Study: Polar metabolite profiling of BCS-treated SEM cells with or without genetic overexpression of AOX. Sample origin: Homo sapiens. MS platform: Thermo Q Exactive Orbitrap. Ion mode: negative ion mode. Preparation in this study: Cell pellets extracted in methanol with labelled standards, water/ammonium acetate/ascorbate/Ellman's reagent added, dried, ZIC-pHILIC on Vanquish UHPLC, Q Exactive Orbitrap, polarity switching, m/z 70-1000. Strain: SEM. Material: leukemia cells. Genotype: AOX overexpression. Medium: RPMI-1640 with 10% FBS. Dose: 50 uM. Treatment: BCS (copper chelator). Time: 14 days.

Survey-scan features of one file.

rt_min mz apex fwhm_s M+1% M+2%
8.23 173.009 8.2e6 27 - -
8.23 96.970 4.0e6 15 - -
8.23 99.009 3.9e6 12 5 -
8.23 138.020 3.4e6 13 - -
8.23 111.009 2.0e6 30 - -
8.23 226.012 1.8e6 21 10 -
8.23 210.983 1.7e6 19 8 -
8.25 226.996 3.2e7 11 6 35
8.25 142.999 9.0e6 12 - -
8.25 320.998 5.1e6 10 7 8
8.25 208.986 5.1e6 23 8 -
8.25 245.043 4.3e6 7 6 2
8.25 316.991 1.5e6 9 - -
8.30 214.996 2.7e6 7 - -
8.30 161.009 2.0e6 10 - -
8.33 145.014 2.3e8 9 6 1
8.33 129.019 9.9e6 15 - -
8.33 115.003 6.0e6 9 - -
8.33 96.970 4.6e6 9 - -
8.33 180.991 2.6e6 9 - -
8.33 71.014 1.6e6 6 - -
8.35 391.032 4.8e6 9 13 2
8.35 291.035 3.8e6 5 12 3
8.35 337.041 2.3e6 9 13 -
8.35 174.041 2.0e6 26 - -
8.35 98.967 1.9e6 23 - -
8.38 190.036 6.3e6 17 - -
8.38 94.980 2.8e6 19 - -
8.45 394.965 1.8e7 3 16 8
8.45 364.991 2.4e6 3 17 9
8.45 306.985 1.7e6 3 14 9
8.45 409.043 1.5e6 12 - -
8.45 257.981 1.5e6 3 13 13
8.71 195.051 2.9e6 11 6 -
8.73 165.040 2.5e7 14 - -
8.73 339.074 5.0e6 9 11 2
8.73 94.980 3.4e6 21 - -
8.76 168.012 6.1e6 14 7 5
8.76 91.022 2.0e6 41 - -
8.78 365.053 2.4e6 15 13 -
